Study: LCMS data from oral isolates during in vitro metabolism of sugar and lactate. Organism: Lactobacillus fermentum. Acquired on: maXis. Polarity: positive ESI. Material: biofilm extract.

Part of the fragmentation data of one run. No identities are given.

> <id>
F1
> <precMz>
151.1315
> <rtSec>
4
#	peak_mz	height
1	135.1043	999
2	134.0959	201
3	151.1312	161
4	132.0813	74
5	136.1081	60
6	105.0763	40
7	122.0939	40
8	128.8979	40
9	120.0800	39
10	121.0737	39
11	132.0062	38
12	109.0879	38
13	132.9672	37
14	107.0851	35
$$$$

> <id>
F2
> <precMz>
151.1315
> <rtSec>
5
#	peak_mz	height
1	135.1037	999
2	134.0975	289
3	151.1308	239
4	136.1070	141
5	120.0798	98
6	118.0656	55
7	110.9751	44
8	148.1181	30
9	105.0559	27
10	107.0727	26
11	133.0934	26
12	121.0821	26
13	132.0015	25
14	103.0542	24
$$$$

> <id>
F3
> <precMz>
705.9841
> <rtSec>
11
#	peak_mz	height
1	644.0081	999
2	645.0047	422
3	622.0370	244
4	646.0074	153
5	600.9629	135
6	581.9903	133
7	428.9571	131
8	318.9689	126
9	450.4725	122
10	517.9874	117
11	617.9717	115
12	648.4783	110
13	440.0497	104
14	555.3911	104
$$$$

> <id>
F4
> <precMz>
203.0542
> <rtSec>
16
#	peak_mz	height
1	203.0519	999
2	128.9532	150
3	137.0507	148
4	163.9407	146
5	131.9958	144
6	115.0346	140
7	117.0218	138
8	200.9715	138
9	174.9674	127
10	114.9450	125
11	112.9861	123
12	113.9656	121
13	101.9540	116
14	164.9820	114
$$$$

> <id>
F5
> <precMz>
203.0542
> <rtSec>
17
#	peak_mz	height
1	203.0511	999
2	145.0071	176
3	131.0054	153
4	194.0742	145
5	102.0303	143
6	174.0896	143
7	132.0300	137
8	146.0278	131
9	119.0153	130
10	160.9633	128
11	116.9619	126
12	164.9483	126
13	166.0163	126
14	194.1463	120
$$$$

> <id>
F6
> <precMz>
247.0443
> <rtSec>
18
#	peak_mz	height
1	247.0416	999
2	200.0430	271
3	174.9737	239
4	189.0192	137
5	204.0584	135
6	191.0365	128
7	217.0285	125
8	203.9703	123
9	198.9919	118
10	158.9942	116
11	170.0329	116
12	198.1460	116
13	110.0126	114
14	147.0347	114
$$$$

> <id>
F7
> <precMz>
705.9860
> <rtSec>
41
#	peak_mz	height
1	644.0103	999
2	645.2642	156
3	427.3717	127
4	462.9124	124
5	645.0136	124
6	416.8676	122
7	483.3609	122
8	197.1248	118
9	498.0009	115
10	602.0056	115
11	402.0845	113
12	526.9443	113
13	537.4995	113
14	283.1518	106
$$$$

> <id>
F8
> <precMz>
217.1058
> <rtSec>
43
#	peak_mz	height
1	217.1051	999
2	174.9945	129
3	174.0344	122
4	171.0309	112
5	193.0000	106
6	137.0273	100
7	175.0599	100
8	177.0032	93
9	176.9847	91
10	187.1151	89
11	134.0869	88
12	148.9279	88
13	136.9225	82
14	110.9791	76
$$$$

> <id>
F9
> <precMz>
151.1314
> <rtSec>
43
#	peak_mz	height
1	135.1042	999
2	151.1301	298
3	134.0962	252
4	132.0036	128
5	88.0175	75
6	128.9836	67
7	106.0003	65
8	104.0038	64
9	110.0126	64
10	120.0828	60
11	114.9898	58
12	107.0870	57
13	113.9401	57
14	130.9995	57
$$$$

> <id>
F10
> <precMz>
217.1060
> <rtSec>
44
#	peak_mz	height
1	217.1042	999
2	174.9861	139
3	193.0044	108
4	160.0979	96
5	177.0113	89
6	177.1224	79
7	131.0030	73
8	192.9171	66
9	113.0072	65
10	175.0045	65
11	131.0189	64
12	101.0037	61
13	215.1153	61
14	215.0569	60
$$$$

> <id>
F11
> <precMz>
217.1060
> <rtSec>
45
#	peak_mz	height
1	217.1037	999
2	193.0184	147
3	174.9905	137
4	152.0014	115
5	137.0157	104
6	134.1008	98
7	131.0030	91
8	144.9835	86
9	129.0695	84
10	188.9927	78
11	185.0166	77
12	159.0948	71
13	128.9858	69
14	164.1038	67
$$$$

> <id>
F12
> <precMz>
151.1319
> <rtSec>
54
#	peak_mz	height
1	135.1031	999
2	134.0968	216
3	151.1281	213
4	136.1063	158
5	132.0024	107
6	120.0800	66
7	122.9775	59
8	104.0485	54
9	118.0684	52
10	133.0842	52
11	139.0617	49
12	149.1127	47
13	121.0167	46
14	135.1677	45
$$$$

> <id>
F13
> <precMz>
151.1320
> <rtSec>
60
#	peak_mz	height
1	135.1037	999
2	134.0957	369
3	151.1322	186
4	120.0788	156
5	120.0270	106
6	136.1068	94
7	132.0036	86
8	93.0791	77
9	133.0818	74
10	134.0133	73
11	119.0695	69
12	118.0705	65
13	123.0966	64
14	133.0084	58
$$$$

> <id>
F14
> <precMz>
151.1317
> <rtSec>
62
#	peak_mz	height
1	135.1043	999
2	151.1304	352
3	134.0971	163
4	136.1067	151
5	120.0815	65
6	118.0623	42
7	133.0015	40
8	108.0799	38
9	132.0029	35
10	110.9728	34
11	110.0293	33
12	118.9197	33
13	137.0786	32
14	103.0582	31
$$$$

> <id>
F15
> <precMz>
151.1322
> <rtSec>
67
#	peak_mz	height
1	135.1045	999
2	134.0974	413
3	151.1316	235
4	120.0814	112
5	118.0661	83
6	136.1053	76
7	146.9962	70
8	137.1089	67
9	121.0774	66
10	109.0877	65
11	108.0757	62
12	149.1143	60
13	105.0700	55
14	124.0146	55
$$$$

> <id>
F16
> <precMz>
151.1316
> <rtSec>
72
#	peak_mz	height
1	135.1046	999
2	134.0964	353
3	136.1058	265
4	151.1310	232
5	120.0807	200
6	105.0558	95
7	106.0659	87
8	127.9932	84
9	148.1106	83
10	108.0833	79
11	122.0214	79
12	106.0802	71
13	128.9926	65
14	132.0072	65
$$$$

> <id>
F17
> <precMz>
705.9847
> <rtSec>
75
#	peak_mz	height
1	644.0095	999
2	705.9746	319
3	602.0178	219
4	582.0054	192
5	645.0074	190
6	691.1251	161
7	331.2261	141
8	112.9882	139
9	427.0262	134
10	687.1389	132
11	657.9900	126
12	528.9243	122
13	365.1430	114
14	497.9875	114
$$$$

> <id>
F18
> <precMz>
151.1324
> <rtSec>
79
#	peak_mz	height
1	135.1040	999
2	151.1309	893
3	132.0049	537
4	134.0958	310
5	148.0210	212
6	110.0126	198
7	120.0801	195
8	111.0106	184
9	142.9942	184
10	136.1047	178
11	87.9615	166
12	107.0890	164
13	131.0691	158
14	136.9342	158
$$$$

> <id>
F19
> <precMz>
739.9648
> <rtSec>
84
#	peak_mz	height
1	644.0087	999
2	111.1175	167
3	405.1552	165
4	599.9437	146
5	667.3911	144
6	440.9269	142
7	516.7155	129
8	285.0135	125
9	641.4833	125
10	522.0901	123
11	524.1202	121
12	354.0780	115
13	572.0041	115
14	722.9589	113
$$$$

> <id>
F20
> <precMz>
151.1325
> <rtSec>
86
#	peak_mz	height
1	135.1037	999
2	134.0965	456
3	151.1310	323
4	120.0812	274
5	136.1078	176
6	87.0047	114
7	110.9749	100
8	91.0530	92
9	128.9913	92
10	110.0064	86
11	132.0392	86
12	128.0180	85
13	121.0867	83
14	130.9643	78
$$$$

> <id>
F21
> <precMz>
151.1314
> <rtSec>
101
#	peak_mz	height
1	135.1042	999
2	134.0970	508
3	151.1305	319
4	136.1056	201
5	108.0757	152
6	132.0051	143
7	146.9769	139
8	134.9456	137
9	122.0962	125
10	131.0030	121
11	94.0668	111
12	105.0558	111
13	112.9925	104
14	92.9792	92
$$$$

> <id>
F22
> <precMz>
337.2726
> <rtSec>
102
#	peak_mz	height
1	337.2680	999
2	163.9611	167
3	214.9315	165
4	155.1087	158
5	284.9999	144
6	195.0764	142
7	157.0729	139
8	275.0890	139
9	149.0105	121
10	158.9692	121
11	168.9266	121
12	256.9915	121
13	294.1912	116
14	313.1060	116
$$$$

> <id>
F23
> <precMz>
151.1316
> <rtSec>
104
#	peak_mz	height
1	135.1043	999
2	134.0943	586
3	136.1071	350
4	151.1301	291
5	135.0450	157
6	130.0344	140
7	128.0247	129
8	122.0988	121
9	132.0041	121
10	149.0251	112
11	120.0782	110
12	118.0683	106
13	91.0549	100
14	146.0951	95
$$$$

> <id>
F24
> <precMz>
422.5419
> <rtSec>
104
#	peak_mz	height
1	131.0022	999
2	377.0079	833
3	192.9862	812
4	316.9108	708
5	317.9887	635
6	313.2017	624
7	397.0244	624
8	247.9637	614
9	343.1353	603
10	135.0821	562
11	282.9107	562
12	194.0022	531
13	172.9702	520
14	377.1973	520
$$$$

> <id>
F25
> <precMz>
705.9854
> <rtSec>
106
#	peak_mz	height
1	644.0073	999
2	602.0151	442
3	645.0131	429
4	705.9770	416
5	435.4695	162
6	291.9733	147
7	562.0098	147
8	582.0048	147
9	502.2736	145
10	366.9784	139
11	292.9842	135
12	450.8655	135
13	549.4181	135
14	645.0671	130
$$$$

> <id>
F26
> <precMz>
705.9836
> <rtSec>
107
#	peak_mz	height
1	644.0101	999
2	705.9816	208
3	602.0173	175
4	645.0019	161
5	508.1109	157
6	461.4790	137
7	346.9985	124
8	436.9158	124
9	140.0726	122
10	459.0496	122
11	545.0929	122
12	646.0054	122
13	621.3852	115
14	393.2859	113
$$$$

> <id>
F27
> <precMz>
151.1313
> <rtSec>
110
#	peak_mz	height
1	135.1028	999
2	151.1322	195
3	134.0975	141
4	136.1093	141
5	110.0126	103
6	96.0146	91
7	148.1138	86
8	107.0490	84
9	121.0254	83
10	146.0302	78
11	121.0889	77
12	110.0606	71
13	132.0013	71
14	134.9410	70
$$$$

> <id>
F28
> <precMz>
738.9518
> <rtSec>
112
#	peak_mz	height
1	644.0105	999
2	645.0126	176
3	515.8517	128
4	491.3570	123
5	548.1034	113
6	301.9875	109
7	395.9228	109
8	414.9600	104
9	115.0367	97
10	545.0558	97
11	575.0210	97
12	594.9673	90
13	646.0065	89
14	710.0089	89
$$$$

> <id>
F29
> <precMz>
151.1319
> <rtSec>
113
#	peak_mz	height
1	135.1038	999
2	134.0954	970
3	120.0803	267
4	136.1079	240
5	132.0037	172
6	110.9752	126
7	107.0685	120
8	118.9154	120
9	134.9433	118
10	148.1131	116
11	94.1014	103
12	124.0745	101
13	91.0549	90
14	122.0918	86
$$$$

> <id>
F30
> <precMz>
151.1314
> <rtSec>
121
#	peak_mz	height
1	135.1028	999
2	134.0965	863
3	136.1094	395
4	151.1305	273
5	91.0587	180
6	132.0278	150
7	121.0895	146
8	120.0824	127
9	111.9794	123
10	128.0181	113
11	148.1083	113
12	112.0004	111
13	107.0438	106
14	137.1812	104
$$$$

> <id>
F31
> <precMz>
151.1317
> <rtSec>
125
#	peak_mz	height
1	135.1037	999
2	134.0938	487
3	151.1330	373
4	136.1078	193
5	120.0814	170
6	110.0120	123
7	107.9889	114
8	98.9739	111
9	119.0760	100
10	129.0220	96
11	110.9756	94
12	128.9916	91
13	123.0723	88
14	124.0767	83
$$$$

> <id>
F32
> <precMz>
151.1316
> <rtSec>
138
#	peak_mz	height
1	135.1031	999
2	151.1287	355
3	134.0970	299
4	120.0809	196
5	136.1079	139
6	144.0004	111
7	96.0829	105
8	134.1147	93
9	123.0248	82
10	122.0884	81
11	119.0760	79
12	133.9995	76
13	137.1113	75
14	108.0716	73
$$$$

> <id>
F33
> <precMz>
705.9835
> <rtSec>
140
#	peak_mz	height
1	644.0114	999
2	705.9802	303
3	602.0222	262
4	429.4561	135
5	582.0212	133
6	659.9928	131
7	622.0255	121
8	354.0294	119
9	316.9250	118
10	485.4371	112
11	385.2211	110
12	390.8782	110
13	391.8900	110
14	645.0155	108
$$$$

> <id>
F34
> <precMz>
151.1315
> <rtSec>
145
#	peak_mz	height
1	135.1039	999
2	134.0963	370
3	151.1305	314
4	110.9740	171
5	136.1051	97
6	110.0106	92
7	128.0158	90
8	149.0398	84
9	120.0796	83
10	133.9050	75
11	109.0774	73
12	107.0709	72
13	121.0276	70
14	128.9854	69
$$$$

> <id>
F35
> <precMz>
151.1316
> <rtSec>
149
#	peak_mz	height
1	135.1053	999
2	134.0961	390
3	120.0794	274
4	136.1069	244
5	151.1334	173
6	110.0106	117
7	128.0181	117
8	105.0681	104
9	94.0667	99
10	134.0617	90
11	122.0237	88
12	131.9969	88
13	137.0204	80
14	149.0082	80
$$$$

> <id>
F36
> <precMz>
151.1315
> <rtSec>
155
#	peak_mz	height
1	135.1044	999
2	134.0965	366
3	120.0804	209
4	151.1290	158
5	136.1074	100
6	118.0669	91
7	107.0727	71
8	100.9538	67
9	92.0643	65
10	137.1090	61
11	110.9762	60
12	131.9982	58
13	108.0758	55
14	117.0693	55
$$$$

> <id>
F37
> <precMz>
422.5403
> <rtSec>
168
#	peak_mz	height
1	112.9587	999
2	131.0012	986
3	377.0204	909
4	307.9794	845
5	208.9633	833
6	327.9925	833
7	413.0611	833
8	357.2121	807
9	239.9845	794
10	250.1246	781
11	185.0005	730
12	257.2438	730
13	186.1039	704
14	415.9766	704
$$$$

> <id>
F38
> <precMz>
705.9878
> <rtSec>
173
#	peak_mz	height
1	644.0126	999
2	705.9805	248
3	602.0077	155
4	238.0031	148
5	434.2329	115
6	521.3766	106
7	544.9305	104
8	646.0128	102
9	526.4923	100
10	648.7573	100
11	685.9678	100
12	301.0615	98
13	582.0435	98
14	477.9682	97
$$$$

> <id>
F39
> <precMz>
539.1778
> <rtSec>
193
#	peak_mz	height
1	539.1746	999
2	419.2224	227
3	459.2034	152
4	353.0604	140
5	480.4777	128
6	146.9794	126
7	453.6973	126
8	346.8653	124
9	407.9041	122
10	220.9929	117
11	471.5765	115
12	362.9599	105
13	449.7635	105
14	474.8711	103
$$$$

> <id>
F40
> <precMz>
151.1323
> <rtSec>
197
#	peak_mz	height
1	135.1039	999
2	134.0968	322
3	151.1315	291
4	136.1060	157
5	132.0044	121
6	111.0022	62
7	106.0674	56
8	107.0726	56
9	146.9951	55
10	94.0725	53
11	117.0714	52
12	125.0986	50
13	122.0984	48
14	120.0799	46
$$$$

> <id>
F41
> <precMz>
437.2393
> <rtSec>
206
#	peak_mz	height
1	437.2338	999
2	368.3217	99
3	314.9689	93
4	395.1314	93
5	286.9454	92
6	275.1453	90
7	324.8787	87
8	146.0495	86
9	283.0749	80
10	230.9788	79
11	393.2111	76
12	389.9778	74
13	224.9572	73
14	221.0284	71
$$$$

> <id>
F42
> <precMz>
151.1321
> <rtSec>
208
#	peak_mz	height
1	135.1043	999
2	134.0959	209
3	151.1307	164
4	136.1060	126
5	132.0045	83
6	128.0203	79
7	121.0846	56
8	139.0148	45
9	124.0125	42
10	146.9938	42
11	104.0749	38
12	112.0278	38
13	120.0790	38
14	135.0058	37
$$$$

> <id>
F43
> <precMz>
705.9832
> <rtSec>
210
#	peak_mz	height
1	644.0085	999
2	645.0135	392
3	602.0256	180
4	515.6125	148
5	478.9129	142
6	499.8682	131
7	372.8156	125
8	535.9966	125
9	690.0324	117
10	413.0166	115
11	622.0055	115
12	427.4624	113
13	646.0101	113
14	685.9659	113
$$$$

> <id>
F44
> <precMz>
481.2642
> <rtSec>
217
#	peak_mz	height
1	481.2607	999
2	185.9057	136
3	313.2089	115
4	149.0203	108
5	231.9567	108
6	387.2472	108
7	334.0901	103
8	196.9768	101
9	337.1089	100
10	149.0568	98
11	253.9507	93
12	294.8951	93
13	130.9962	88
14	302.0499	84
$$$$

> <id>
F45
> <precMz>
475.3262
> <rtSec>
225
#	peak_mz	height
1	475.3249	999
2	131.0008	132
3	441.0439	106
4	165.9343	94
5	231.9385	90
6	172.9833	85
7	346.0243	85
8	216.9113	83
9	308.0003	82
10	193.9274	78
11	405.3034	78
12	427.7339	78
13	312.8954	77
14	384.9829	77
$$$$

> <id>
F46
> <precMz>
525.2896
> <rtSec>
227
#	peak_mz	height
1	525.2836	999
2	220.9603	148
3	424.4311	144
4	289.9637	131
5	437.0201	129
6	281.1328	126
7	410.8918	124
8	433.0352	124
9	448.1694	124
10	189.8584	120
11	260.9405	118
12	252.9242	111
13	281.9910	111
14	285.0471	109
$$$$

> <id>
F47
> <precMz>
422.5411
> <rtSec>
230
#	peak_mz	height
1	377.0143	999
2	130.9964	823
3	228.9959	629
4	332.9272	620
5	397.0247	620
6	308.8847	583
7	340.2000	564
8	364.0261	564
9	282.9578	555
10	292.9571	555
11	324.0005	527
12	331.2132	490
13	329.0964	472
14	188.9108	462
$$$$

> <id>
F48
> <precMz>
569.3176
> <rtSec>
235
#	peak_mz	height
1	569.3119	999
2	351.0364	117
3	424.9356	115
4	428.0922	112
5	429.0480	112
6	414.1255	110
7	449.4891	110
8	238.0891	108
9	449.0336	106
10	448.4939	105
11	268.9350	101
12	357.1406	96
13	350.9171	94
14	287.0229	92
$$$$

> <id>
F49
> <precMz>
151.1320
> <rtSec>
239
#	peak_mz	height
1	135.1038	999
2	134.0964	375
3	120.0773	147
4	132.0013	94
5	121.0841	93
6	136.1062	72
7	108.0799	62
8	141.9610	62
9	103.0501	60
10	135.1376	57
11	91.0512	56
12	93.0676	53
13	109.0878	49
14	134.0763	44
$$$$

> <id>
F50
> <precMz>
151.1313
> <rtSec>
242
#	peak_mz	height
1	135.1040	999
2	134.0960	368
3	136.1033	120
4	151.1293	117
5	132.0025	104
6	107.0746	69
7	103.0238	63
8	120.0803	59
9	134.9480	59
10	96.0828	58
11	112.9925	58
12	106.0720	57
13	110.9755	57
14	138.0707	54
$$$$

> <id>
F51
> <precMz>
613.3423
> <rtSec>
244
#	peak_mz	height
1	613.3421	999
2	441.4871	157
3	177.1039	138
4	426.0110	138
5	402.3959	136
6	483.9738	136
7	377.1162	134
8	456.0024	131
9	249.9641	124
10	610.3963	124
11	311.9773	119
12	335.9150	117
13	414.2712	112
14	465.0172	112
$$$$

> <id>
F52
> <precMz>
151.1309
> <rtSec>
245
#	peak_mz	height
1	135.1036	999
2	134.0959	396
3	136.1099	280
4	151.1311	276
5	120.0807	168
6	148.1124	135
7	132.0026	109
8	135.1293	74
9	93.0618	65
10	88.0156	64
11	117.0541	64
12	128.0180	61
13	107.0746	52
14	121.0845	50
$$$$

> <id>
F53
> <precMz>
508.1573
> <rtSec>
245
#	peak_mz	height
1	508.1528	999
2	360.9643	153
3	359.9932	151
4	468.1644	147
5	431.1404	145
6	420.9654	135
7	350.9953	133
8	417.2334	125
9	457.1766	123
10	257.0107	121
11	458.1802	121
12	243.9158	117
13	337.1161	117
14	360.2613	113
$$$$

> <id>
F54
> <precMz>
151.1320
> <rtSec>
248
#	peak_mz	height
1	135.1046	999
2	134.0974	378
3	151.1307	193
4	120.0811	181
5	136.1068	149
6	106.0659	84
7	117.0735	62
8	129.0514	51
9	132.0062	45
10	90.9733	45
11	122.1050	44
12	121.0846	43
13	132.9923	42
14	148.1082	42
$$$$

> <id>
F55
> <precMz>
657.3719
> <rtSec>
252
#	peak_mz	height
1	657.3626	999
2	622.0258	140
3	480.9446	133
4	462.9426	129
5	452.4603	108
6	582.2357	106
7	312.9589	104
8	403.4147	104
9	470.9587	104
10	535.0388	104
11	319.9473	97
12	358.9444	97
13	424.9767	97
14	454.8935	97
$$$$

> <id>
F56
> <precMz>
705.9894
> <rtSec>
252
#	peak_mz	height
1	644.0051	999
2	645.0084	194
3	602.0173	188
4	657.9752	163
5	484.9595	140
6	531.1927	131
7	412.9398	124
8	270.9754	120
9	184.0762	107
10	343.8511	102
11	375.9153	102
12	471.9396	98
13	539.9850	98
14	409.8477	96
$$$$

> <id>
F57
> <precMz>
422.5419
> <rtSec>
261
#	peak_mz	height
1	377.0141	999
2	131.0013	723
3	174.9783	663
4	267.0225	620
5	293.9695	577
6	307.9409	560
7	306.0092	525
8	236.9388	482
9	281.1828	482
10	360.2349	482
11	223.0419	474
12	209.9511	465
13	329.1107	465
14	149.0251	456
$$$$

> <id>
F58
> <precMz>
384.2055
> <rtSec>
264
#	peak_mz	height
1	384.2026	999
2	134.9780	164
3	361.0325	164
4	162.9637	143
5	295.1070	143
6	299.0173	136
7	357.1368	136
8	372.0858	136
9	185.0194	133
10	329.0205	133
11	189.1406	131
12	276.9871	131
13	134.9988	129
14	370.0233	129
$$$$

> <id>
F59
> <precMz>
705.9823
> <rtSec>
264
#	peak_mz	height
1	644.0043	999
2	645.0112	242
3	596.0166	156
4	518.0193	154
5	662.5006	142
6	608.4901	138
7	357.0691	132
8	393.4518	126
9	551.0475	124
10	428.9697	122
11	560.9584	120
12	408.8209	98
13	594.0505	98
14	341.1550	96
$$$$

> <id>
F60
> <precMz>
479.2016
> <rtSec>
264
#	peak_mz	height
1	479.2009	999
2	477.1809	264
3	428.2337	251
4	476.1917	244
5	428.7344	232
6	476.6921	221
7	131.0053	174
8	357.3022	162
9	459.4933	159
10	428.3762	157
11	285.1197	153
12	314.1322	153
13	294.9954	136
14	382.4528	136
$$$$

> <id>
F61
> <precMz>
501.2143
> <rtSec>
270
#	peak_mz	height
1	501.2106	999
2	450.2372	214
3	390.9845	166
4	450.7473	148
5	498.2089	148
6	355.0412	146
7	451.2404	142
8	428.4381	140
9	197.1249	136
10	307.0476	132
11	317.0278	132
12	204.8838	127
13	304.9727	123
14	415.9499	123
$$$$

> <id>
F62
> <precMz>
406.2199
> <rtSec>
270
#	peak_mz	height
1	406.2145	999
2	246.9182	217
3	292.1129	186
4	152.9820	165
5	242.9750	161
6	377.0312	161
7	351.0961	156
8	238.8912	154
9	312.1707	154
10	250.9468	151
11	215.9101	142
12	374.4581	142
13	255.9686	137
14	250.1435	135
$$$$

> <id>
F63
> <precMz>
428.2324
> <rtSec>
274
#	peak_mz	height
1	428.2263	999
2	254.1411	117
3	381.1969	113
4	163.8898	111
5	233.0978	110
6	210.1127	108
7	406.0211	106
8	211.1438	101
9	233.0644	101
10	331.2118	99
11	361.2784	96
12	261.8382	94
13	217.9356	89
14	317.2050	89
$$$$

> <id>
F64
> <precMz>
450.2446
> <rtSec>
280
#	peak_mz	height
1	450.2414	999
2	240.1141	125
3	285.9519	122
4	166.0883	120
5	276.9972	113
6	448.2361	108
7	232.1236	101
8	249.9548	95
9	356.9865	94
10	352.4176	89
11	308.9862	85
12	247.9451	83
13	356.2011	83
14	432.0462	83
$$$$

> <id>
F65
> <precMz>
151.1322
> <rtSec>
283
#	peak_mz	height
1	135.1046	999
2	134.0962	366
3	136.1098	202
4	151.1289	166
5	120.0826	89
6	99.9246	50
7	119.0727	49
8	97.9392	47
9	103.0562	43
10	110.0085	40
11	117.0692	40
12	121.0870	39
13	135.0058	39
14	138.9749	36
$$$$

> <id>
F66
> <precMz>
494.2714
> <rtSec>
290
#	peak_mz	height
1	494.2665	999
2	232.1355	186
3	437.8483	160
4	166.0856	148
5	276.1530	148
6	492.2662	148
7	320.0042	141
8	458.4913	141
9	345.9836	137
10	421.0430	137
11	371.1189	135
12	212.9783	128
13	320.9554	124
14	491.7983	124
$$$$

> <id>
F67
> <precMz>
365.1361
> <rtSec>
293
#	peak_mz	height
1	365.1342	999
2	226.9976	212
3	329.0206	161
4	116.9466	159
5	136.0043	144
6	177.0272	142
7	323.1377	142
8	324.2369	142
9	336.8934	140
10	149.0082	137
11	257.0093	137
12	232.8883	135
13	233.1769	130
14	131.0008	128
$$$$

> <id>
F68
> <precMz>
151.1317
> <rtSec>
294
#	peak_mz	height
1	135.1047	999
2	151.1284	489
3	134.0973	328
4	136.1059	314
5	120.0796	274
6	132.0024	113
7	107.0747	103
8	128.9882	74
9	105.0579	73
10	112.0089	73
11	104.0513	69
12	130.0686	59
13	108.0800	58
14	134.9527	56
$$$$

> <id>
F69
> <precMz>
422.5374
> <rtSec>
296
#	peak_mz	height
1	377.0227	999
2	130.9993	940
3	363.0055	735
4	316.0225	705
5	132.0188	696
6	295.2063	607
7	133.0842	598
8	289.9436	598
9	280.9795	588
10	386.0226	578
11	249.9517	558
12	378.1491	558
13	416.9575	558
14	348.2531	548
$$$$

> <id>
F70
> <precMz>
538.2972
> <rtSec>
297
#	peak_mz	height
1	538.2938	999
2	535.8079	238
3	527.7987	217
4	410.0493	157
5	332.9962	140
6	343.1245	140
7	393.4756	140
8	220.9752	125
9	331.2082	125
10	517.4354	125
11	459.4892	123
12	416.0759	121
13	317.9889	117
14	312.9871	115
$$$$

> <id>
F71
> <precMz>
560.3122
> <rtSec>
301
#	peak_mz	height
1	560.3065	999
2	232.1326	157
3	166.0857	149
4	408.9337	141
5	430.1454	137
6	294.9396	125
7	348.9590	123
8	466.9937	120
9	452.8626	118
10	486.0120	110
11	499.9262	110
12	266.1811	108
13	362.0770	108
14	543.4406	108
$$$$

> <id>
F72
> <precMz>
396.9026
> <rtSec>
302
#	peak_mz	height
1	396.8988	999
2	257.9177	577
3	247.9252	561
4	229.9175	359
5	249.9237	347
6	259.9154	250
7	357.0016	247
8	107.9641	232
9	395.2106	232
10	179.0507	220
11	211.0080	205
12	298.9933	205
13	267.0032	202
14	386.0265	199
$$$$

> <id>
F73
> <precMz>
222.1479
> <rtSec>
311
#	peak_mz	height
1	150.0359	999
2	177.0487	968
3	109.0130	424
4	180.0561	358
5	178.0493	349
6	148.0042	327
7	143.0491	309
8	125.0252	296
9	179.1146	296
10	124.0236	287
11	208.1299	287
12	136.0180	283
13	130.9997	274
14	191.0257	274
$$$$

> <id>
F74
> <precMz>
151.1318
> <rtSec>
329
#	peak_mz	height
1	135.1040	999
2	134.0964	371
3	151.1311	305
4	136.1073	137
5	132.0022	124
6	120.0783	93
7	149.1152	53
8	115.0518	51
9	118.0425	51
10	107.0718	50
11	137.1160	50
12	121.0854	47
13	116.9337	45
14	93.0676	43
$$$$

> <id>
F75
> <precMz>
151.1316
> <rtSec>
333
#	peak_mz	height
1	135.1043	999
2	151.1319	530
3	134.0970	370
4	136.1066	225
5	108.0792	106
6	120.0801	99
7	110.0086	71
8	122.0964	59
9	123.0968	57
10	110.0712	56
11	117.0564	56
12	130.9986	56
13	103.0543	55
14	91.0550	54
$$$$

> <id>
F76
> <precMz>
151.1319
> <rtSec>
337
#	peak_mz	height
1	135.1041	999
2	134.0962	249
3	151.1293	210
4	136.1062	203
5	120.0804	154
6	132.0066	64
7	110.9750	60
8	115.0539	56
9	117.0908	50
10	91.0666	41
11	90.9753	39
12	103.0542	39
13	107.0706	36
14	104.0120	33
$$$$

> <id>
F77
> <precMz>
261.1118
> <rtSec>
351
#	peak_mz	height
1	261.1093	999
2	128.9837	138
3	221.9941	84
4	150.9532	83
5	132.9580	82
6	183.9383	77
7	158.9820	72
8	239.0083	72
9	197.1669	69
10	240.9475	69
11	119.0500	67
12	239.0975	67
13	243.9595	67
14	131.0054	59
$$$$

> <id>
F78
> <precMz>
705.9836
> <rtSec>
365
#	peak_mz	height
1	644.0131	999
2	661.5177	182
3	645.0112	177
4	362.8917	164
5	419.4481	160
6	184.0679	148
7	554.8946	148
8	285.9754	146
9	631.6173	135
10	703.5071	131
11	303.9831	129
12	333.3777	129
13	532.5743	126
14	372.0744	124
$$$$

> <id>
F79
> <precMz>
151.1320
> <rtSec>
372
#	peak_mz	height
1	135.1039	999
2	134.0964	321
3	136.1065	264
4	151.1310	221
5	120.0805	143
6	121.0843	56
7	119.0718	49
8	128.9882	49
9	92.0624	47
10	123.0901	41
11	132.0042	41
12	112.0258	39
13	91.0512	38
14	118.0653	35
$$$$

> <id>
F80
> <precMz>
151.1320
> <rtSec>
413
#	peak_mz	height
1	135.1039	999
2	136.1069	380
3	151.1308	323
4	134.0968	279
5	120.0809	112
6	108.0490	51
7	122.0953	51
8	107.0892	44
9	121.0891	41
10	106.0605	40
11	122.0612	40
12	137.1115	40
13	110.0107	39
14	115.0562	39
$$$$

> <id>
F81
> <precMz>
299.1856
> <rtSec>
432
#	peak_mz	height
1	299.1840	999
2	177.9952	144
3	141.9730	136
4	265.2568	130
5	188.9630	124
6	190.9901	122
7	253.1906	115
8	214.9203	111
9	173.0935	107
10	255.9531	107
11	285.0913	107
12	148.9671	103
13	180.1471	101
14	185.0522	101
$$$$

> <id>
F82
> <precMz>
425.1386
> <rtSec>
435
#	peak_mz	height
1	425.1348	999
2	296.1033	182
3	318.9769	152
4	378.8853	152
5	367.0898	147
6	177.1732	140
7	397.0572	140
8	226.9650	138
9	353.9891	138
10	331.2121	133
11	372.9893	133
12	379.9320	133
13	224.9069	129
14	361.0106	129
$$$$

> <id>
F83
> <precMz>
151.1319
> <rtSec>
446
#	peak_mz	height
1	135.1044	999
2	134.0959	425
3	151.1317	193
4	136.1068	136
5	120.0807	96
6	119.0720	38
7	118.0664	35
8	117.0717	25
9	94.0688	22
10	134.9414	22
11	107.0773	20
$$$$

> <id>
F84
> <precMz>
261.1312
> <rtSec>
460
#	peak_mz	height
1	261.1317	999
2	97.9945	160
3	223.0543	160
4	188.9357	132
5	215.0108	118
6	107.0461	112
7	222.1889	109
8	110.9353	107
9	237.0296	105
10	192.9993	103
11	132.9031	92
12	130.8872	90
13	237.0619	90
14	239.9818	90
$$$$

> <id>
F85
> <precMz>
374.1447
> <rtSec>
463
#	peak_mz	height
1	374.1420	999
2	202.0248	328
3	317.1136	246
4	138.0649	235
5	196.1095	172
6	316.1032	165
7	303.1203	156
8	131.0056	154
9	112.0281	152
10	112.9907	147
11	310.9910	145
12	153.0524	143
13	169.0668	143
14	244.0805	143
$$$$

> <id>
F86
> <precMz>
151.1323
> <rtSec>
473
#	peak_mz	height
1	135.1044	999
2	134.0961	223
3	151.1316	191
4	136.1074	162
5	120.0814	115
6	107.0699	31
7	108.0822	28
$$$$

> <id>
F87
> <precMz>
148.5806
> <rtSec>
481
#	peak_mz	height
1	135.1043	999
2	134.0958	278
3	120.0803	122
4	124.0154	46
5	106.0661	32
6	106.0046	30
7	121.0836	30
8	92.0530	30
9	123.9640	29
10	115.0541	29
11	130.9646	29
12	107.0090	28
13	105.9493	28
14	136.1141	27
$$$$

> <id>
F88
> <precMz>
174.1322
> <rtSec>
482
#	peak_mz	height
1	174.1305	999
2	132.0035	220
3	118.0656	174
4	131.9320	122
5	132.0829	118
6	100.9959	109
7	134.1011	109
8	110.9710	105
9	165.0079	97
10	142.9731	95
11	160.1059	86
12	150.0107	78
13	131.0033	73
14	135.0014	65
$$$$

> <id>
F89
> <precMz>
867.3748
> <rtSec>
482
#	peak_mz	height
1	453.1657	999
2	455.1680	230
3	454.1703	209
4	437.1875	75
5	200.9493	70
6	751.8721	64
7	300.9446	63
8	474.9065	61
9	438.2032	60
10	454.0456	60
11	255.8831	59
12	455.7520	59
13	268.1136	58
14	512.3422	50
$$$$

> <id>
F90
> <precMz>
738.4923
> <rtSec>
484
#	peak_mz	height
1	437.1933	999
2	438.1953	338
3	644.0016	291
4	115.0391	92
5	135.0029	83
6	262.9315	78
7	271.9760	73
8	569.4142	71
9	599.8768	70
10	650.5897	68
11	734.5969	67
12	645.9887	66
13	542.2635	64
14	616.7667	64
$$$$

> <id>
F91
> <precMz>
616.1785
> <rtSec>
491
#	peak_mz	height
1	616.1743	999
2	557.1634	727
3	558.1632	212
4	614.1833	195
5	242.9227	184
6	437.9700	167
7	577.9418	144
8	441.9356	139
9	380.1647	135
10	429.9479	135
11	543.1584	133
12	443.9712	131
13	352.9189	129
14	511.5408	129
$$$$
